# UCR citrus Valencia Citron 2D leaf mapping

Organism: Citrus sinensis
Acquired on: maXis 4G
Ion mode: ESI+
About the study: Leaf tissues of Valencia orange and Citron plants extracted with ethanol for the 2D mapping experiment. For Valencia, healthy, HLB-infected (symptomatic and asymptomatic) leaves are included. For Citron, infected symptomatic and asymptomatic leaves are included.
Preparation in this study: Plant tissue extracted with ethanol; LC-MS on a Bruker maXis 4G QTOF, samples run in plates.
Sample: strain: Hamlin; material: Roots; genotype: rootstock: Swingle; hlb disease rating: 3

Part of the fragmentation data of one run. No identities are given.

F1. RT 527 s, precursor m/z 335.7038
* 115.052 = 50
* 119.076 = 44
* 161.130 = 48
* 173.019 = 48
* 182.847 = 44
* 183.119 = 81
* 189.165 = 81
* 199.151 = 85
* 201.128 = 44
* 201.169 = 58
* 207.112 = 44
* 218.162 = 42
* 219.067 = 46
* 229.037 = 48
* 233.076 = 81
* 245.126 = 56
* 247.063 = 63
* 247.128 = 46
* 266.998 = 63
* 268.223 = 63
* 296.233 = 100
* 302.682 = 98
* 314.079 = 50
* 314.668 = 58
* 315.193 = 42
* 315.685 = 65
* 317.700 = 42
* 323.675 = 62

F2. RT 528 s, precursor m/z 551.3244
* 119.087 = 4
* 121.097 = 3
* 133.102 = 3
* 135.119 = 4
* 161.135 = 4
* 173.133 = 4
* 185.135 = 3
* 187.147 = 4
* 205.164 = 3
* 220.112 = 7
* 234.128 = 5
* 235.136 = 13
* 236.140 = 3
* 250.160 = 100
* 251.162 = 20
* 310.104 = 8
* 338.106 = 9
* 363.274 = 8
* 381.278 = 7
* 415.316 = 3
* 435.328 = 9
* 453.335 = 3
* 483.348 = 10
* 533.322 = 3
* 534.315 = 3
* 537.391 = 4
* 549.311 = 5
* 551.324 = 7

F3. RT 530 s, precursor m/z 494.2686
* 168.081 = 6
* 169.086 = 3
* 180.080 = 3
* 181.087 = 12
* 183.105 = 2
* 184.112 = 5
* 193.088 = 2
* 194.098 = 5
* 195.104 = 4
* 196.114 = 29
* 197.114 = 6
* 206.096 = 4
* 220.113 = 13
* 222.130 = 2
* 234.128 = 10
* 235.137 = 11
* 236.140 = 4
* 250.160 = 89
* 251.165 = 21
* 252.114 = 3
* 252.174 = 100
* 253.178 = 20
* 254.180 = 4
* 265.087 = 4
* 315.161 = 2
* 448.931 = 2

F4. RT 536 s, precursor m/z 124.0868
* 84.960 = 15
* 97.080 = 10
* 124.086 = 100

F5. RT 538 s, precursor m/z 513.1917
* 107.090 = 2
* 129.091 = 4
* 175.036 = 3
* 193.104 = 2
* 201.056 = 4
* 215.069 = 2
* 220.970 = 2
* 225.056 = 4
* 226.065 = 2
* 227.073 = 13
* 228.069 = 3
* 229.087 = 2
* 245.085 = 10
* 247.251 = 2
* 250.159 = 2
* 259.045 = 25
* 260.049 = 7
* 272.140 = 2
* 282.155 = 2
* 284.050 = 2
* 285.114 = 2
* 305.083 = 3
* 329.137 = 3
* 330.139 = 2
* 411.126 = 22
* 412.129 = 7
* 413.112 = 2
* 513.191 = 100

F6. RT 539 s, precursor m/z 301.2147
* 149.030 = 10
* 157.000 = 11
* 159.060 = 6
* 175.045 = 12
* 177.102 = 11
* 181.038 = 7
* 199.031 = 12
* 215.059 = 7
* 230.919 = 16
* 231.107 = 6
* 236.906 = 5
* 241.109 = 4
* 243.179 = 7
* 254.962 = 5
* 293.925 = 8
* 299.086 = 13
* 299.173 = 6
* 301.216 = 100

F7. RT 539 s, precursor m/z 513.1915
* 86.067 = 3
* 121.025 = 3
* 175.039 = 2
* 197.059 = 6
* 199.027 = 2
* 203.071 = 3
* 219.064 = 3
* 225.058 = 3
* 227.071 = 15
* 245.080 = 8
* 245.120 = 3
* 259.043 = 24
* 260.045 = 3
* 285.121 = 3
* 294.231 = 3
* 302.159 = 3
* 303.187 = 4
* 305.052 = 3
* 331.144 = 3
* 411.125 = 31
* 412.128 = 9
* 414.206 = 3
* 454.230 = 2
* 468.938 = 3
* 471.447 = 2
* 510.282 = 3
* 510.327 = 2
* 513.193 = 100

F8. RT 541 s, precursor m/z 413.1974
* 85.067 = 5
* 128.065 = 5
* 165.887 = 5
* 171.083 = 5
* 173.059 = 4
* 203.007 = 4
* 203.034 = 10
* 227.067 = 14
* 245.081 = 11
* 255.065 = 100
* 256.069 = 20
* 263.096 = 4
* 273.076 = 29
* 274.080 = 5
* 295.103 = 4
* 295.135 = 4
* 303.094 = 4
* 311.126 = 69
* 312.142 = 4
* 313.140 = 7
* 321.348 = 4
* 329.143 = 61
* 330.136 = 11
* 331.137 = 5
* 341.135 = 4
* 358.123 = 4
* 377.036 = 5
* 403.138 = 4

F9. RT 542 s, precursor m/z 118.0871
* 98.956 = 14
* 118.085 = 100

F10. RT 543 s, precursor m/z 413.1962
* 85.064 = 5
* 129.068 = 5
* 131.049 = 5
* 200.104 = 9
* 212.041 = 6
* 215.032 = 8
* 227.067 = 19
* 255.065 = 100
* 256.070 = 27
* 270.926 = 9
* 271.099 = 10
* 273.080 = 60
* 295.103 = 6
* 301.950 = 6
* 311.005 = 6
* 311.091 = 5
* 311.129 = 67
* 312.124 = 11
* 314.304 = 9
* 322.108 = 6
* 329.141 = 86
* 330.141 = 19
* 354.209 = 9
* 357.138 = 10
* 358.143 = 7
* 366.063 = 6
* 411.140 = 7
* 411.264 = 6

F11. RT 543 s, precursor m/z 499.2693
* 85.064 = 12
* 121.027 = 13
* 159.043 = 9
* 169.122 = 11
* 184.116 = 13
* 215.031 = 11
* 250.161 = 9
* 253.185 = 13
* 254.180 = 9
* 255.067 = 100
* 256.070 = 14
* 257.081 = 43
* 273.076 = 21
* 311.128 = 58
* 312.132 = 10
* 313.143 = 20
* 329.140 = 97
* 330.141 = 19
* 379.191 = 11
* 413.201 = 24
* 414.196 = 38
* 431.212 = 14
* 481.261 = 8
* 496.247 = 31
* 496.305 = 42
* 497.255 = 12
* 497.312 = 10
* 499.268 = 19

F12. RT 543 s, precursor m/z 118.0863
* 116.973 = 27
* 117.057 = 4
* 118.087 = 100
* 118.124 = 4

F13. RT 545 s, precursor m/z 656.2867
* 121.029 = 9
* 196.112 = 7
* 199.119 = 6
* 242.045 = 7
* 250.159 = 8
* 255.068 = 8
* 268.107 = 7
* 280.060 = 7
* 282.044 = 6
* 283.047 = 7
* 309.068 = 6
* 310.108 = 45
* 311.110 = 15
* 336.098 = 10
* 338.102 = 73
* 339.110 = 17
* 340.122 = 7
* 413.195 = 6
* 524.164 = 7
* 537.214 = 9
* 552.198 = 8
* 554.218 = 100
* 555.222 = 33
* 570.209 = 16
* 635.440 = 6
* 654.171 = 7
* 654.270 = 94
* 656.284 = 88

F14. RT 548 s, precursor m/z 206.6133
* 79.056 = 6
* 81.069 = 6
* 95.007 = 6
* 107.089 = 8
* 125.986 = 7
* 133.103 = 9
* 152.104 = 6
* 154.103 = 6
* 157.099 = 6
* 158.093 = 8
* 160.100 = 7
* 162.013 = 6
* 162.069 = 9
* 164.104 = 12
* 165.011 = 6
* 171.054 = 7
* 174.099 = 7
* 175.028 = 7
* 175.155 = 10
* 179.077 = 7
* 181.105 = 6
* 185.062 = 6
* 186.101 = 12
* 187.065 = 6
* 193.000 = 6
* 195.105 = 51
* 197.093 = 8
* 204.113 = 100

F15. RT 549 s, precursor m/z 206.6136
* 81.069 = 14
* 91.051 = 6
* 93.068 = 13
* 121.100 = 8
* 125.987 = 8
* 128.989 = 8
* 134.054 = 6
* 137.098 = 8
* 140.089 = 7
* 146.996 = 6
* 152.100 = 6
* 155.102 = 7
* 164.049 = 6
* 164.104 = 9
* 165.013 = 7
* 165.118 = 7
* 168.100 = 7
* 172.102 = 13
* 181.106 = 22
* 182.112 = 6
* 185.148 = 6
* 186.100 = 24
* 191.794 = 7
* 193.078 = 6
* 195.104 = 96
* 201.157 = 7
* 204.110 = 100
* 205.080 = 6

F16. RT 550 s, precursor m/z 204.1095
* 100.985 = 6
* 117.070 = 14
* 121.100 = 12
* 123.118 = 6
* 124.990 = 8
* 128.982 = 6
* 133.100 = 12
* 135.119 = 9
* 136.090 = 4
* 143.005 = 8
* 147.106 = 7
* 149.139 = 9
* 151.085 = 10
* 156.891 = 4
* 157.010 = 6
* 161.012 = 9
* 161.125 = 5
* 175.148 = 5
* 181.108 = 14
* 182.052 = 9
* 182.107 = 4
* 187.065 = 8
* 189.067 = 7
* 190.068 = 6
* 190.998 = 6
* 194.133 = 7
* 195.115 = 20
* 204.110 = 100

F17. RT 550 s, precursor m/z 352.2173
* 79.057 = 3
* 93.068 = 3
* 95.085 = 7
* 110.977 = 4
* 124.019 = 3
* 128.987 = 6
* 134.086 = 3
* 135.120 = 5
* 147.074 = 3
* 151.056 = 3
* 155.014 = 3
* 159.031 = 3
* 172.100 = 4
* 186.098 = 5
* 195.073 = 4
* 195.105 = 10
* 197.118 = 3
* 204.111 = 23
* 213.081 = 3
* 213.118 = 11
* 260.057 = 3
* 264.052 = 3
* 315.238 = 13
* 319.194 = 4
* 329.180 = 3
* 333.240 = 8
* 350.287 = 3
* 352.217 = 100

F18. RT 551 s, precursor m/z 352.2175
* 79.055 = 18
* 81.071 = 19
* 82.981 = 15
* 92.051 = 15
* 95.090 = 20
* 105.036 = 16
* 110.981 = 34
* 137.130 = 13
* 161.137 = 13
* 181.112 = 13
* 186.092 = 15
* 195.051 = 13
* 195.104 = 35
* 197.099 = 17
* 204.109 = 29
* 213.048 = 14
* 229.092 = 15
* 250.141 = 13
* 274.341 = 14
* 297.818 = 13
* 319.199 = 13
* 328.678 = 15
* 336.367 = 15
* 345.210 = 18
* 349.056 = 23
* 350.147 = 26
* 350.257 = 13
* 352.218 = 100

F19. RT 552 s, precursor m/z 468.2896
* 134.061 = 8
* 159.108 = 6
* 175.128 = 4
* 180.080 = 9
* 181.091 = 15
* 182.094 = 4
* 184.114 = 6
* 194.095 = 7
* 195.084 = 6
* 196.112 = 56
* 197.115 = 16
* 201.090 = 4
* 220.111 = 5
* 222.130 = 6
* 223.125 = 4
* 234.125 = 5
* 250.158 = 8
* 252.175 = 100
* 253.176 = 19
* 318.226 = 7
* 319.229 = 7
* 322.131 = 5
* 354.183 = 6
* 356.166 = 5
* 408.254 = 6
* 412.225 = 32
* 413.228 = 11
* 468.293 = 75

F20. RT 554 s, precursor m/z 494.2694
* 168.081 = 4
* 181.089 = 6
* 184.113 = 3
* 194.099 = 2
* 195.107 = 2
* 196.113 = 15
* 220.112 = 12
* 221.117 = 2
* 234.128 = 10
* 235.136 = 16
* 236.140 = 3
* 250.160 = 100
* 251.164 = 20
* 252.176 = 83
* 253.180 = 11

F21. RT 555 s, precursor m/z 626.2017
* 241.051 = 2
* 242.046 = 3
* 268.062 = 5
* 278.083 = 2
* 284.056 = 30
* 285.065 = 4
* 288.101 = 2
* 296.055 = 4
* 297.062 = 2
* 298.072 = 5
* 299.074 = 4
* 308.091 = 4
* 309.105 = 2
* 310.110 = 3
* 311.071 = 3
* 322.106 = 7
* 323.077 = 2
* 324.089 = 17
* 325.095 = 5
* 338.106 = 10
* 339.112 = 29
* 340.118 = 7
* 510.151 = 2
* 510.184 = 3
* 511.159 = 2
* 552.163 = 2
* 609.194 = 3
* 626.206 = 100

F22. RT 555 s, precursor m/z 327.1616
* 93.072 = 7
* 111.894 = 7
* 120.090 = 7
* 185.057 = 17
* 205.880 = 12
* 211.117 = 8
* 227.072 = 21
* 230.143 = 10
* 239.070 = 20
* 241.061 = 9
* 243.050 = 9
* 243.115 = 13
* 253.084 = 13
* 254.970 = 7
* 255.074 = 7
* 265.073 = 7
* 271.099 = 23
* 277.920 = 9
* 279.102 = 11
* 285.061 = 8
* 285.108 = 9
* 290.889 = 10
* 296.141 = 14
* 297.109 = 21
* 308.906 = 11
* 313.279 = 10
* 316.199 = 8
* 327.159 = 100

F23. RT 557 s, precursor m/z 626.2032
* 242.045 = 3
* 256.043 = 2
* 259.043 = 2
* 284.056 = 15
* 285.063 = 4
* 296.056 = 4
* 297.063 = 2
* 298.074 = 8
* 306.078 = 2
* 308.090 = 2
* 310.090 = 2
* 310.103 = 2
* 322.078 = 2
* 322.110 = 5
* 323.109 = 2
* 324.089 = 8
* 325.095 = 3
* 334.136 = 2
* 338.103 = 9
* 339.112 = 22
* 340.118 = 5
* 381.204 = 2
* 403.197 = 2
* 415.097 = 2
* 509.153 = 2
* 510.147 = 2
* 608.190 = 2
* 626.204 = 100

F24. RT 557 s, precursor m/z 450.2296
* 93.074 = 7
* 169.110 = 7
* 201.060 = 7
* 226.072 = 6
* 232.144 = 5
* 241.218 = 6
* 243.054 = 6
* 255.060 = 10
* 269.114 = 6
* 285.067 = 23
* 300.088 = 26
* 301.093 = 13
* 301.163 = 7
* 313.145 = 6
* 317.211 = 6
* 325.105 = 8
* 326.098 = 14
* 332.156 = 6
* 350.110 = 6
* 371.203 = 6
* 379.216 = 12
* 380.223 = 6
* 385.304 = 6
* 395.118 = 10
* 415.086 = 6
* 428.213 = 6
* 448.208 = 7
* 450.229 = 100

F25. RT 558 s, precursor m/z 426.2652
* 80.912 = 3
* 154.970 = 3
* 158.071 = 3
* 173.067 = 3
* 187.039 = 4
* 201.054 = 3
* 203.036 = 5
* 206.147 = 3
* 215.036 = 5
* 215.070 = 4
* 229.049 = 8
* 245.084 = 3
* 257.081 = 22
* 258.072 = 5
* 271.098 = 14
* 287.139 = 3
* 312.138 = 3
* 313.143 = 100
* 314.147 = 24
* 319.240 = 3
* 334.176 = 3
* 350.128 = 3
* 350.181 = 2
* 362.711 = 3
* 381.209 = 53
* 382.206 = 8
* 383.211 = 6
* 426.267 = 3

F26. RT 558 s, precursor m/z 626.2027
* 185.062 = 4
* 246.144 = 5
* 247.167 = 6
* 268.061 = 8
* 284.056 = 19
* 297.057 = 6
* 305.099 = 5
* 308.105 = 10
* 313.145 = 16
* 314.149 = 9
* 322.108 = 10
* 323.111 = 5
* 324.089 = 18
* 334.118 = 13
* 335.122 = 4
* 338.097 = 10
* 339.102 = 11
* 340.117 = 6
* 362.181 = 6
* 370.674 = 5
* 395.271 = 5
* 398.708 = 6
* 403.186 = 14
* 446.152 = 7
* 469.971 = 5
* 549.244 = 5
* 623.002 = 5
* 626.202 = 100

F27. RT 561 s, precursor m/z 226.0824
* 85.100 = 9
* 102.972 = 9
* 112.024 = 8
* 131.002 = 26
* 131.047 = 7
* 141.064 = 7
* 141.987 = 8
* 149.012 = 49
* 159.045 = 19
* 162.901 = 11
* 167.025 = 49
* 171.044 = 7
* 175.040 = 56
* 179.980 = 10
* 182.039 = 11
* 185.040 = 13
* 185.123 = 11
* 187.042 = 11
* 194.131 = 16
* 196.777 = 11
* 200.957 = 8
* 201.059 = 14
* 203.055 = 12
* 203.129 = 42
* 212.071 = 42
* 212.135 = 100
* 215.064 = 8
* 221.232 = 9

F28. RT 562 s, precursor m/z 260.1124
* 149.064 = 8
* 169.072 = 9
* 174.033 = 9
* 175.032 = 11
* 182.045 = 10
* 184.047 = 13
* 187.074 = 19
* 189.055 = 26
* 194.851 = 14
* 197.116 = 10
* 201.056 = 9
* 202.062 = 10
* 203.058 = 9
* 203.147 = 9
* 205.053 = 44
* 211.048 = 9
* 212.067 = 11
* 213.057 = 25
* 215.206 = 9
* 217.052 = 26
* 227.073 = 19
* 229.052 = 100
* 231.068 = 15
* 231.107 = 15
* 236.954 = 9
* 243.059 = 10
* 244.076 = 11
* 251.139 = 17

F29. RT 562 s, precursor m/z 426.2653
* 83.087 = 3
* 126.904 = 3
* 142.089 = 4
* 169.084 = 4
* 201.096 = 3
* 203.004 = 3
* 203.033 = 5
* 211.027 = 3
* 215.031 = 3
* 220.935 = 3
* 223.049 = 4
* 241.215 = 4
* 244.064 = 4
* 257.041 = 3
* 257.084 = 11
* 258.085 = 5
* 271.098 = 8
* 297.120 = 4
* 313.101 = 6
* 313.142 = 100
* 314.148 = 12
* 315.151 = 5
* 320.256 = 3
* 379.086 = 4
* 380.009 = 3
* 381.208 = 52
* 382.209 = 10
* 390.217 = 3

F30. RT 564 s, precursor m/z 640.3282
* 121.029 = 12
* 122.032 = 6
* 150.055 = 15
* 161.135 = 14
* 163.146 = 9
* 166.051 = 90
* 167.054 = 12
* 175.039 = 5
* 203.034 = 6
* 203.071 = 62
* 204.074 = 7
* 235.116 = 5
* 245.082 = 10
* 265.087 = 6
* 267.070 = 5
* 284.063 = 5
* 298.077 = 7
* 308.154 = 5
* 313.141 = 7
* 328.193 = 12
* 339.111 = 5
* 364.938 = 7
* 396.254 = 77
* 397.262 = 11
* 411.353 = 5
* 596.398 = 6
* 614.409 = 5
* 640.329 = 100

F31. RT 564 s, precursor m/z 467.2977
* 93.071 = 3
* 121.030 = 2
* 155.015 = 2
* 173.096 = 2
* 181.086 = 2
* 196.114 = 11
* 197.115 = 5
* 213.057 = 2
* 222.990 = 3
* 223.061 = 2
* 227.050 = 3
* 227.090 = 19
* 228.092 = 5
* 234.128 = 3
* 241.214 = 14
* 242.223 = 2
* 250.162 = 21
* 252.130 = 3
* 252.173 = 73
* 253.178 = 6
* 378.868 = 2
* 381.233 = 2
* 389.689 = 2
* 402.982 = 3
* 409.259 = 2
* 447.301 = 2
* 465.258 = 2
* 467.298 = 100

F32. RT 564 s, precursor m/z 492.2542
* 181.089 = 3
* 194.095 = 2
* 205.090 = 2
* 220.112 = 11
* 221.119 = 2
* 234.129 = 15
* 235.136 = 17
* 236.140 = 2
* 250.160 = 100
* 251.164 = 20
* 252.174 = 5

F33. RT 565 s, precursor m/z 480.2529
* 168.081 = 5
* 175.038 = 6
* 180.083 = 8
* 181.089 = 20
* 182.097 = 5
* 183.105 = 4
* 184.111 = 4
* 196.112 = 42
* 197.118 = 10
* 213.059 = 6
* 220.114 = 7
* 222.132 = 3
* 224.145 = 3
* 234.133 = 4
* 235.134 = 5
* 250.160 = 49
* 251.065 = 9
* 251.164 = 7
* 252.176 = 100
* 253.178 = 20
* 254.182 = 3
* 356.132 = 4
* 368.126 = 5
* 422.174 = 4
* 424.194 = 20
* 425.195 = 11
* 478.238 = 14
* 480.255 = 29

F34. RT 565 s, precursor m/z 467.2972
* 115.080 = 4
* 159.115 = 7
* 181.088 = 12
* 182.097 = 5
* 184.112 = 3
* 196.114 = 22
* 197.096 = 3
* 197.112 = 3
* 201.162 = 5
* 227.092 = 15
* 228.088 = 5
* 241.215 = 17
* 250.158 = 6
* 251.160 = 3
* 252.099 = 4
* 252.176 = 81
* 253.177 = 16
* 286.020 = 3
* 299.201 = 3
* 318.220 = 3
* 337.185 = 3
* 339.319 = 3
* 393.202 = 3
* 404.871 = 3
* 404.925 = 3
* 405.863 = 4
* 435.075 = 4
* 467.302 = 100

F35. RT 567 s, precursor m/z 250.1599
* 133.027 = 1
* 138.104 = 2
* 168.085 = 3
* 179.084 = 2
* 180.079 = 8
* 181.089 = 3
* 182.096 = 2
* 193.103 = 3
* 194.096 = 7
* 195.107 = 4
* 196.115 = 6
* 200.099 = 2
* 205.087 = 2
* 206.091 = 3
* 208.053 = 1
* 208.128 = 2
* 219.108 = 3
* 220.112 = 25
* 221.120 = 2
* 222.110 = 2
* 222.132 = 3
* 228.066 = 2
* 234.129 = 33
* 235.136 = 35
* 236.146 = 5
* 237.097 = 2
* 248.151 = 1
* 250.161 = 100

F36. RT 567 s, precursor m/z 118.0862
* 117.069 = 9
* 117.958 = 9
* 118.086 = 100

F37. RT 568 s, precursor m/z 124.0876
* 84.958 = 7
* 124.087 = 100

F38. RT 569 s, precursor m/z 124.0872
* 84.959 = 5
* 124.087 = 100

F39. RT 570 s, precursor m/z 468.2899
* 118.065 = 6
* 181.090 = 24
* 184.108 = 9
* 196.112 = 40
* 197.099 = 5
* 197.122 = 8
* 200.104 = 4
* 222.089 = 4
* 237.157 = 13
* 250.156 = 7
* 252.050 = 5
* 252.176 = 100
* 253.177 = 14
* 262.160 = 9
* 281.226 = 5
* 302.116 = 5
* 311.141 = 6
* 323.193 = 5
* 368.881 = 5
* 370.184 = 7
* 399.228 = 6
* 401.270 = 9
* 410.651 = 5
* 412.224 = 43
* 413.230 = 6
* 438.319 = 6
* 466.298 = 5
* 468.289 = 47

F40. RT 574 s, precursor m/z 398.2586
* 81.067 = 3
* 95.085 = 4
* 109.102 = 3
* 110.975 = 3
* 117.914 = 2
* 123.116 = 7
* 129.068 = 2
* 133.099 = 3
* 137.133 = 4
* 149.007 = 3
* 209.122 = 4
* 218.122 = 4
* 261.223 = 2
* 277.179 = 3
* 297.903 = 3
* 315.238 = 4
* 316.235 = 4
* 317.173 = 3
* 319.193 = 6
* 320.200 = 3
* 333.242 = 28
* 334.249 = 7
* 335.190 = 2
* 337.213 = 6
* 355.210 = 2
* 371.188 = 6
* 379.291 = 4
* 398.260 = 100

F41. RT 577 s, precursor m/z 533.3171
* 220.114 = 7
* 234.129 = 9
* 235.137 = 12
* 236.139 = 4
* 250.160 = 100
* 251.163 = 18
* 445.258 = 2
* 533.313 = 3

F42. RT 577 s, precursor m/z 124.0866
* 107.062 = 5
* 114.030 = 5
* 124.088 = 100

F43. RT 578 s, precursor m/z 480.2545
* 145.061 = 12
* 168.080 = 11
* 180.083 = 14
* 182.093 = 16
* 183.105 = 14
* 184.109 = 14
* 196.112 = 31
* 197.117 = 13
* 198.127 = 18
* 214.055 = 18
* 237.153 = 12
* 250.158 = 33
* 250.227 = 8
* 251.068 = 61
* 252.070 = 16
* 252.175 = 100
* 253.178 = 20
* 269.072 = 11
* 295.139 = 25
* 318.227 = 13
* 319.328 = 9
* 410.705 = 8
* 424.185 = 86
* 425.158 = 9
* 425.191 = 21
* 437.229 = 9
* 477.332 = 9
* 480.258 = 61

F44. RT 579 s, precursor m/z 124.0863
* 121.887 = 4
* 124.087 = 100

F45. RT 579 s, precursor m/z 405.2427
* 131.052 = 24
* 135.118 = 8
* 147.118 = 7
* 159.041 = 8
* 163.146 = 7
* 173.130 = 8
* 175.049 = 7
* 177.051 = 12
* 184.985 = 8
* 189.056 = 100
* 190.060 = 17
* 192.082 = 8
* 199.037 = 13
* 203.071 = 10
* 211.073 = 7
* 229.087 = 8
* 230.206 = 7
* 243.104 = 57
* 255.101 = 29
* 256.109 = 8
* 257.114 = 14
* 267.100 = 12
* 269.118 = 11
* 281.117 = 13
* 283.141 = 8
* 284.131 = 10
* 340.114 = 10
* 405.244 = 54

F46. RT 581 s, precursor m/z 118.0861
* 84.946 = 6
* 94.038 = 9
* 96.997 = 7
* 115.109 = 7
* 118.085 = 100

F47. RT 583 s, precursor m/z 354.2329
* 97.067 = 2
* 105.065 = 2
* 107.086 = 1
* 110.976 = 3
* 121.103 = 3
* 134.084 = 2
* 146.997 = 2
* 154.138 = 2
* 173.105 = 2
* 179.139 = 2
* 182.112 = 2
* 186.132 = 2
* 187.110 = 2
* 188.129 = 1
* 191.117 = 3
* 195.071 = 1
* 196.112 = 6
* 198.106 = 1
* 205.119 = 9
* 205.777 = 1
* 223.070 = 2
* 229.075 = 2
* 257.112 = 1
* 281.106 = 2
* 307.195 = 2
* 317.248 = 2
* 349.308 = 2
* 354.234 = 100

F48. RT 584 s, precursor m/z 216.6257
* 81.068 = 17
* 93.071 = 9
* 97.025 = 9
* 120.982 = 10
* 130.064 = 10
* 133.931 = 9
* 134.101 = 10
* 146.994 = 9
* 151.943 = 9
* 161.039 = 21
* 162.109 = 9
* 163.007 = 10
* 170.032 = 22
* 171.996 = 10
* 174.901 = 9
* 175.137 = 8
* 179.044 = 10
* 182.112 = 15
* 186.045 = 8
* 191.090 = 14
* 193.060 = 32
* 196.109 = 23
* 200.095 = 8
* 205.119 = 100
* 207.117 = 11
* 213.047 = 9
* 214.124 = 54
* 214.867 = 15

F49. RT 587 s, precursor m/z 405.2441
* 109.096 = 9
* 121.101 = 19
* 123.118 = 13
* 131.041 = 9
* 135.120 = 20
* 149.135 = 32
* 161.132 = 12
* 189.055 = 100
* 199.039 = 12
* 203.078 = 17
* 207.068 = 9
* 229.086 = 19
* 229.191 = 9
* 235.076 = 9
* 235.133 = 15
* 243.103 = 68
* 244.104 = 23
* 255.101 = 42
* 257.119 = 13
* 267.097 = 14
* 269.123 = 15
* 281.108 = 9
* 295.133 = 29
* 309.144 = 9
* 311.173 = 11
* 316.343 = 9
* 316.897 = 12
* 405.248 = 44

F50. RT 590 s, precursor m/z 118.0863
* 112.956 = 6
* 118.085 = 100

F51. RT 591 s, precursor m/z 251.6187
* 119.091 = 15
* 158.075 = 16
* 159.043 = 22
* 168.053 = 16
* 168.082 = 17
* 170.099 = 16
* 172.103 = 20
* 176.993 = 14
* 179.058 = 14
* 180.050 = 26
* 187.054 = 20
* 195.111 = 23
* 198.062 = 16
* 199.067 = 16
* 203.081 = 16
* 207.065 = 17
* 219.109 = 27
* 220.111 = 94
* 221.121 = 22
* 222.100 = 17
* 223.096 = 15
* 234.131 = 100
* 235.136 = 78
* 237.069 = 16
* 239.070 = 18
* 240.068 = 15
* 240.112 = 25
* 247.085 = 27
